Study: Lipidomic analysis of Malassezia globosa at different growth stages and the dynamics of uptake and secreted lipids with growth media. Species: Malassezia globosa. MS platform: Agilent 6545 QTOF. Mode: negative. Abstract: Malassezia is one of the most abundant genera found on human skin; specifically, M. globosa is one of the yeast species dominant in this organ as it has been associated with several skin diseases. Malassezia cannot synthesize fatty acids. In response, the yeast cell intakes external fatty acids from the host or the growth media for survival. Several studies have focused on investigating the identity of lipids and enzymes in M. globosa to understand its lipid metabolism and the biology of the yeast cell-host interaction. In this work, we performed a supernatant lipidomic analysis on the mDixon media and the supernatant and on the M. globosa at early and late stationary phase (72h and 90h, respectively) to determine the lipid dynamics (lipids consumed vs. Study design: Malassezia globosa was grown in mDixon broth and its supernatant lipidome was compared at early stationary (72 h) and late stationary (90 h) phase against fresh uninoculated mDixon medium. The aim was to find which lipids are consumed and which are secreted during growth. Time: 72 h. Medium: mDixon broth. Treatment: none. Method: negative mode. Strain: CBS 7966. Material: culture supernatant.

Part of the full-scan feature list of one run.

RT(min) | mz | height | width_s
6.44 | 409.280 | 1.4e3 | 4
6.44 | 335.012 | 9.1e2 | 3
6.44 | 223.029 | 1.8e3 | 4
6.44 | 473.283 | 1.3e3 | 2
6.44 | 340.204 | 1.2e3 | 3
6.44 | 253.218 | 1.1e3 | 3
6.46 | 182.988 | 1.8e3 | 10
6.46 | 265.148 | 1.1e3 | 6
6.46 | 109.041 | 1.9e3 | 2
6.49 | 160.008 | 9.4e2 | 12
6.51 | 161.005 | 1.4e3 | 2
6.52 | 354.303 | 1.5e3 | 3
6.52 | 116.025 | 1.3e3 | 10
6.52 | 234.026 | 9.6e2 | 4
6.57 | 174.828 | 1.6e3 | 5
6.57 | 109.041 | 1.4e3 | 3
6.58 | 247.024 | 1.6e3 | 7
6.58 | 149.004 | 1.4e3 | 1
6.59 | 262.038 | 1.0e3 | 3
6.61 | 175.021 | 1.7e3 | 6
6.62 | 156.014 | 1.2e3 | 4
6.63 | 112.007 | 1.2e3 | 2
6.63 | 219.029 | 1.5e3 | 9
6.63 | 231.013 | 1.4e3 | 1
6.64 | 104.001 | 1.0e3 | 3
6.64 | 104.997 | 1.2e3 | 3
6.64 | 159.023 | 9.1e2 | 4
6.66 | 467.246 | 1.6e3 | 1
6.66 | 439.251 | 1.2e3 | 3
6.66 | 115.921 | 1.2e3 | 6
6.67 | 105.017 | 1.6e3 | 6
6.67 | 132.923 | 1.2e3 | 3
6.68 | 176.020 | 9.9e2 | 8
6.69 | 113.003 | 1.8e3 | 2
6.71 | 220.026 | 9.2e2 | 10
6.72 | 330.253 | 1.2e3 | 2
6.72 | 246.027 | 1.7e3 | 3
6.72 | 169.834 | 9.9e2 | 3
6.74 | 147.009 | 2.0e3 | 9
6.77 | 232.013 | 1.9e3 | 4
6.77 | 174.828 | 1.2e3 | 9
6.78 | 471.381 | 1.2e3 | 2
6.79 | 201.023 | 2.0e3 | 34
6.80 | 265.149 | 1.1e3 | 8
6.81 | 233.029 | 9.0e2 | 10
6.82 | 983.993 | 1.1e3 | 16
6.83 | 186.007 | 1.8e3 | 7
6.83 | 293.179 | 1.3e3 | 11
6.83 | 220.028 | 1.1e3 | 8
6.84 | 104.020 | 1.2e3 | 4
6.85 | 248.024 | 2.0e3 | 26
6.85 | 969.008 | 9.4e2 | 7
6.86 | 394.335 | 9.0e2 | 4
6.87 | 249.021 | 1.8e3 | 5
6.88 | 161.005 | 1.0e3 | 2
6.88 | 202.999 | 9.0e2 | 4
6.89 | 174.025 | 1.6e3 | 5
6.90 | 781.563 | 1.3e3 | 3
6.90 | 221.023 | 1.1e3 | 2
6.90 | 206.015 | 1.0e3 | 14
6.90 | 233.009 | 2.1e3 | 19
6.91 | 156.014 | 1.1e3 | 11
6.92 | 191.016 | 1.3e3 | 4
6.93 | 340.206 | 1.0e3 | 2
6.94 | 284.269 | 1.2e3 | 3
6.94 | 139.008 | 1.1e3 | 3
6.95 | 177.016 | 9.5e2 | 16
6.96 | 143.901 | 1.2e3 | 5
6.96 | 230.015 | 1.0e3 | 3
6.97 | 221.010 | 9.6e2 | 9
6.99 | 119.025 | 1.3e3 | 2
7.00 | 128.998 | 9.7e2 | 3
7.00 | 339.327 | 9.4e2 | 8
7.03 | 187.003 | 2.2e3 | 25
7.03 | 218.032 | 1.5e3 | 6
7.04 | 230.013 | 1.3e3 | 3
7.05 | 305.250 | 1.7e3 | 3
7.05 | 129.021 | 1.9e3 | 4
7.07 | 128.002 | 8.9e2 | 9
7.11 | 220.028 | 1.0e3 | 2
7.12 | 104.997 | 1.6e3 | 4
7.12 | 207.011 | 1.2e3 | 2
7.12 | 173.011 | 9.5e2 | 8
7.12 | 160.009 | 1.1e3 | 3
7.13 | 156.014 | 1.3e3 | 6
7.13 | 488.313 | 1.4e3 | 22
7.13 | 231.013 | 1.2e3 | 21
7.15 | 247.025 | 1.3e3 | 18
7.15 | 171.831 | 9.2e2 | 6
7.17 | 218.929 | 1.4e3 | 3
7.17 | 102.005 | 9.7e2 | 2
7.18 | 119.025 | 9.8e2 | 2
7.18 | 516.324 | 9.2e2 | 5
7.18 | 235.023 | 1.1e3 | 2
7.18 | 220.027 | 8.9e2 | 10
7.19 | 113.003 | 1.6e3 | 10
7.19 | 262.039 | 1.5e3 | 2
7.21 | 263.035 | 9.0e2 | 11
7.22 | 514.325 | 1.2e3 | 16
7.23 | 486.313 | 2.0e3 | 27
7.23 | 146.012 | 1.8e3 | 2
7.23 | 531.316 | 9.9e2 | 9
7.24 | 231.011 | 1.1e3 | 3
7.24 | 128.998 | 1.1e3 | 3
7.25 | 116.026 | 1.1e3 | 13
7.26 | 160.009 | 9.3e2 | 6
7.28 | 190.019 | 1.4e3 | 2
7.28 | 443.244 | 1.0e3 | 5
7.29 | 674.502 | 9.3e2 | 3
7.30 | 458.262 | 1.4e3 | 7
7.30 | 442.248 | 1.1e3 | 3
7.30 | 107.025 | 1.2e3 | 3
7.31 | 382.335 | 1.4e3 | 3
7.32 | 489.279 | 1.2e3 | 3
7.32 | 416.326 | 1.3e3 | 4
7.33 | 451.327 | 2.0e3 | 3
7.33 | 265.149 | 1.7e3 | 4
7.33 | 424.299 | 1.5e3 | 2
7.33 | 337.206 | 1.2e3 | 4
7.33 | 309.175 | 1.0e3 | 3
7.33 | 335.013 | 1.0e3 | 4
7.33 | 387.239 | 2.3e3 | 2
7.33 | 459.258 | 1.7e3 | 6
7.33 | 395.264 | 1.2e3 | 3
7.33 | 139.007 | 1.2e3 | 4
7.33 | 410.328 | 9.9e2 | 4
7.34 | 313.079 | 1.9e3 | 4
7.34 | 281.250 | 1.8e3 | 5
7.34 | 451.293 | 1.6e3 | 3
7.34 | 297.154 | 1.4e3 | 3
7.34 | 421.228 | 1.4e3 | 3
7.34 | 321.212 | 1.1e3 | 2
7.34 | 386.242 | 1.1e3 | 2
7.34 | 301.218 | 1.0e3 | 3
7.34 | 121.041 | 9.1e2 | 6
7.34 | 413.256 | 9.1e2 | 3
7.34 | 223.029 | 2.1e3 | 4
7.34 | 323.222 | 1.5e3 | 3
7.34 | 109.041 | 1.3e3 | 6
7.34 | 301.240 | 1.2e3 | 3
7.35 | 481.335 | 1.1e3 | 4
7.35 | 313.218 | 1.1e3 | 5
7.35 | 294.181 | 9.8e2 | 4
7.35 | 415.324 | 9.3e2 | 7
7.35 | 165.041 | 1.7e3 | 4
7.35 | 299.027 | 1.7e3 | 4
7.35 | 418.326 | 9.5e2 | 4
7.37 | 443.248 | 1.3e3 | 6
7.38 | 149.005 | 1.2e3 | 2
7.39 | 201.022 | 1.3e3 | 9
7.39 | 278.033 | 1.1e3 | 2
7.40 | 247.024 | 1.9e3 | 4
7.40 | 207.011 | 9.6e2 | 2
7.40 | 159.022 | 9.6e2 | 3
7.40 | 177.001 | 9.9e2 | 4
7.41 | 174.025 | 1.5e3 | 3
7.41 | 219.029 | 1.4e3 | 10
7.42 | 486.313 | 2.2e3 | 9
7.42 | 136.863 | 1.4e3 | 3
7.43 | 233.009 | 2.1e3 | 7
7.43 | 488.314 | 1.9e3 | 9
7.43 | 186.007 | 1.4e3 | 8
7.44 | 232.013 | 1.8e3 | 8
7.44 | 220.027 | 9.6e2 | 6
7.44 | 182.989 | 1.5e3 | 6
7.44 | 514.326 | 1.4e3 | 6
7.45 | 187.003 | 1.8e3 | 7
7.45 | 115.920 | 1.5e3 | 6
7.46 | 174.007 | 2.3e3 | 7
7.46 | 465.306 | 1.5e3 | 2
7.47 | 247.025 | 1.3e3 | 6
7.47 | 156.014 | 1.0e3 | 7
7.47 | 957.970 | 8.9e2 | 4
7.48 | 700.518 | 1.4e3 | 3
7.48 | 113.003 | 1.3e3 | 10
7.48 | 982.990 | 2.3e3 | 10
7.48 | 531.320 | 9.5e2 | 4
7.48 | 245.029 | 9.4e2 | 9
7.48 | 112.007 | 9.3e2 | 8
7.49 | 246.027 | 1.3e3 | 11
7.49 | 248.025 | 1.8e3 | 8
7.50 | 175.021 | 1.6e3 | 10
7.50 | 161.005 | 9.0e2 | 7
7.52 | 133.011 | 2.0e3 | 7
7.53 | 413.255 | 1.2e3 | 5
7.53 | 442.266 | 1.2e3 | 3
7.53 | 223.028 | 2.1e3 | 3
7.53 | 457.301 | 1.7e3 | 3
7.54 | 451.329 | 1.6e3 | 4
7.54 | 484.277 | 1.6e3 | 5
7.54 | 327.292 | 9.5e2 | 5
7.54 | 440.270 | 2.3e3 | 4
7.54 | 745.611 | 1.9e3 | 3
7.54 | 395.264 | 9.1e2 | 2
7.54 | 327.255 | 9.1e2 | 3
7.55 | 563.507 | 2.0e3 | 2
7.55 | 451.326 | 1.8e3 | 3
7.55 | 297.048 | 1.1e3 | 2
7.55 | 416.326 | 1.1e3 | 4
7.55 | 423.295 | 1.1e3 | 2
7.55 | 410.329 | 9.7e2 | 4
7.55 | 483.281 | 9.1e2 | 5
7.55 | 485.274 | 1.9e3 | 5
7.55 | 451.294 | 1.3e3 | 4
7.56 | 415.324 | 1.0e3 | 4
7.56 | 132.923 | 1.6e3 | 4
7.56 | 469.262 | 1.4e3 | 6
7.56 | 468.266 | 1.2e3 | 4
7.57 | 105.017 | 1.9e3 | 3
7.57 | 139.007 | 1.2e3 | 3
7.57 | 457.262 | 1.1e3 | 5
7.59 | 206.015 | 1.4e3 | 2
7.60 | 247.062 | 1.2e3 | 2
7.61 | 247.024 | 1.6e3 | 28
7.61 | 219.028 | 1.6e3 | 6
7.61 | 104.021 | 1.0e3 | 14
7.62 | 218.031 | 1.5e3 | 4
7.62 | 193.012 | 9.4e2 | 4
7.63 | 149.005 | 1.2e3 | 10
7.63 | 231.012 | 1.1e3 | 9
7.63 | 161.009 | 9.2e2 | 4
7.64 | 175.021 | 1.5e3 | 11
7.64 | 129.004 | 9.1e2 | 4
7.65 | 162.006 | 8.9e2 | 2
7.66 | 129.021 | 1.8e3 | 2
7.66 | 235.023 | 1.0e3 | 10
7.67 | 190.019 | 1.3e3 | 8
7.68 | 221.008 | 1.0e3 | 2
7.68 | 233.030 | 9.1e2 | 8
7.69 | 339.328 | 9.1e2 | 17
7.72 | 113.003 | 1.5e3 | 4
7.72 | 207.010 | 1.0e3 | 9
7.73 | 728.541 | 9.8e2 | 4
7.74 | 160.009 | 1.4e3 | 2
7.74 | 245.029 | 1.0e3 | 3
7.75 | 103.002 | 1.7e3 | 3
7.75 | 161.005 | 9.4e2 | 7
7.78 | 269.250 | 1.1e3 | 4
7.79 | 248.025 | 2.1e3 | 5
7.79 | 192.015 | 1.1e3 | 4
7.80 | 107.025 | 1.2e3 | 6
7.80 | 234.026 | 1.4e3 | 4
7.81 | 735.583 | 9.0e2 | 5
7.81 | 249.021 | 2.1e3 | 25
7.82 | 132.013 | 2.0e3 | 5
7.83 | 119.025 | 9.8e2 | 6
7.83 | 170.833 | 2.0e3 | 14
7.83 | 457.300 | 1.3e3 | 6
7.83 | 230.013 | 1.3e3 | 2
7.84 | 499.309 | 9.7e2 | 6
7.85 | 245.029 | 9.6e2 | 8
7.85 | 128.002 | 8.9e2 | 11
7.85 | 747.619 | 1.1e3 | 20
7.87 | 725.644 | 1.3e3 | 20
7.89 | 274.021 | 9.0e2 | 3
7.90 | 218.928 | 1.0e3 | 4
7.90 | 177.017 | 1.3e3 | 4
7.90 | 221.024 | 1.1e3 | 11
7.91 | 762.602 | 9.1e2 | 10
7.92 | 156.014 | 1.3e3 | 2
7.93 | 220.028 | 1.1e3 | 5
7.94 | 149.004 | 1.1e3 | 2
7.95 | 605.408 | 1.1e3 | 4
7.97 | 217.035 | 1.0e3 | 8
7.98 | 161.005 | 1.1e3 | 2
7.98 | 174.828 | 9.9e2 | 5
8.00 | 955.971 | 1.8e3 | 23
8.02 | 221.025 | 8.9e2 | 8
8.03 | 146.012 | 1.5e3 | 15
8.05 | 766.572 | 9.7e2 | 2
8.06 | 173.028 | 9.8e2 | 4
8.06 | 383.318 | 9.0e2 | 12
8.07 | 136.863 | 1.8e3 | 5
8.08 | 206.015 | 1.3e3 | 3
8.09 | 201.023 | 1.8e3 | 13
8.09 | 159.021 | 8.9e2 | 2
8.10 | 128.999 | 1.3e3 | 6
8.11 | 147.009 | 2.2e3 | 13
8.11 | 103.002 | 1.5e3 | 2
8.11 | 231.013 | 1.1e3 | 7
8.11 | 235.023 | 9.4e2 | 13
8.13 | 104.997 | 1.4e3 | 9
8.14 | 104.001 | 9.1e2 | 9
8.14 | 709.152 | 1.1e3 | 11
8.15 | 218.014 | 1.0e3 | 10
8.15 | 233.009 | 2.0e3 | 20
8.16 | 221.024 | 9.5e2 | 3
8.16 | 983.994 | 9.3e2 | 8
8.17 | 246.026 | 1.8e3 | 2
8.20 | 174.024 | 1.6e3 | 4
8.20 | 262.038 | 9.3e2 | 7
8.21 | 169.834 | 1.1e3 | 5
8.22 | 116.025 | 1.4e3 | 2
8.25 | 218.031 | 1.3e3 | 3
8.25 | 115.921 | 1.8e3 | 3
8.27 | 160.010 | 9.1e2 | 9
8.27 | 246.065 | 1.0e3 | 4
8.28 | 247.028 | 1.2e3 | 4
8.29 | 516.324 | 1.1e3 | 6
8.30 | 174.828 | 9.5e2 | 8
8.30 | 770.520 | 1.1e3 | 3
8.32 | 156.014 | 1.2e3 | 10
8.32 | 559.329 | 9.4e2 | 6
8.33 | 230.015 | 1.3e3 | 2
8.34 | 235.023 | 1.1e3 | 18
8.35 | 207.011 | 1.0e3 | 4
8.35 | 168.836 | 1.5e3 | 7
8.37 | 177.017 | 1.0e3 | 8
8.37 | 186.007 | 1.7e3 | 15
8.39 | 182.989 | 2.2e3 | 4
8.39 | 175.021 | 1.8e3 | 6
8.39 | 231.013 | 9.5e2 | 4
8.39 | 119.025 | 9.0e2 | 16
8.40 | 104.997 | 1.2e3 | 8
8.42 | 112.006 | 1.6e3 | 2
8.45 | 219.028 | 1.2e3 | 5
8.46 | 143.901 | 1.7e3 | 5
8.46 | 187.003 | 2.3e3 | 4
8.47 | 489.313 | 1.1e3 | 8
8.47 | 485.316 | 9.5e2 | 4
8.48 | 107.026 | 1.5e3 | 2
8.48 | 220.028 | 1.2e3 | 6
8.48 | 231.011 | 1.1e3 | 3
8.49 | 149.004 | 1.2e3 | 4
8.50 | 159.024 | 1.1e3 | 6
8.50 | 247.024 | 1.7e3 | 8
8.53 | 158.036 | 1.1e3 | 5
8.53 | 129.003 | 1.1e3 | 9
8.55 | 174.024 | 1.4e3 | 9
8.55 | 206.015 | 9.0e2 | 11
8.55 | 132.013 | 1.7e3 | 4
8.56 | 231.013 | 1.3e3 | 3
8.57 | 221.025 | 1.2e3 | 12
8.59 | 728.549 | 1.5e3 | 3
8.62 | 159.022 | 9.6e2 | 6
8.63 | 119.025 | 1.1e3 | 16
8.63 | 805.986 | 8.9e2 | 5
8.65 | 219.029 | 1.3e3 | 14
8.65 | 262.038 | 1.1e3 | 10
8.65 | 489.313 | 9.7e2 | 5
8.66 | 658.507 | 1.6e3 | 3
8.66 | 459.328 | 1.4e3 | 5
8.66 | 177.016 | 1.1e3 | 9
8.67 | 417.323 | 1.5e3 | 4
8.67 | 246.064 | 8.9e2 | 2
8.68 | 165.041 | 1.6e3 | 2
8.68 | 486.293 | 1.5e3 | 5
8.68 | 458.280 | 1.3e3 | 3
8.68 | 313.079 | 1.2e3 | 5
8.68 | 444.284 | 1.1e3 | 4
8.68 | 470.280 | 1.1e3 | 5
8.68 | 442.285 | 1.7e3 | 4
8.68 | 661.442 | 1.6e3 | 3
8.68 | 239.060 | 1.1e3 | 4
8.68 | 415.270 | 1.0e3 | 3
8.69 | 443.282 | 2.1e3 | 4
8.69 | 471.277 | 1.7e3 | 4
8.69 | 459.277 | 1.4e3 | 4
8.69 | 223.027 | 1.1e3 | 2
8.70 | 121.041 | 1.1e3 | 4
8.71 | 105.017 | 1.6e3 | 6
8.71 | 248.024 | 2.1e3 | 3
8.72 | 173.010 | 1.0e3 | 5
8.72 | 175.021 | 1.5e3 | 9
8.72 | 235.023 | 1.3e3 | 3
8.73 | 146.012 | 1.6e3 | 6
8.73 | 172.831 | 2.0e3 | 6
8.75 | 233.009 | 2.0e3 | 8
8.75 | 246.026 | 1.6e3 | 4
8.76 | 168.836 | 1.5e3 | 7
8.76 | 221.027 | 9.4e2 | 5
8.77 | 187.004 | 2.2e3 | 7
8.77 | 129.021 | 1.7e3 | 5
8.78 | 128.998 | 9.4e2 | 2
8.80 | 190.019 | 1.5e3 | 3
8.81 | 174.024 | 1.5e3 | 6
8.81 | 734.538 | 9.5e2 | 3
8.81 | 159.022 | 9.4e2 | 5
8.82 | 123.902 | 2.1e3 | 4
8.82 | 186.007 | 1.8e3 | 4
8.83 | 710.539 | 1.8e3 | 5
8.83 | 516.325 | 1.3e3 | 2
8.83 | 176.020 | 1.0e3 | 4
8.83 | 686.536 | 9.4e2 | 5
8.83 | 485.316 | 9.0e2 | 4
8.84 | 339.202 | 2.2e3 | 5
8.84 | 182.988 | 1.6e3 | 4
8.84 | 645.511 | 1.1e3 | 4
8.84 | 309.281 | 9.2e2 | 6
8.85 | 459.326 | 1.3e3 | 6
8.85 | 293.179 | 1.7e3 | 7
8.86 | 415.323 | 1.3e3 | 4
8.86 | 119.025 | 1.0e3 | 2
8.86 | 313.080 | 1.9e3 | 3
8.87 | 311.170 | 2.0e3 | 6
8.87 | 239.060 | 1.8e3 | 4
8.87 | 149.009 | 9.3e2 | 2
8.88 | 109.040 | 1.2e3 | 2
8.88 | 416.326 | 1.1e3 | 5
8.88 | 223.029 | 2.1e3 | 4
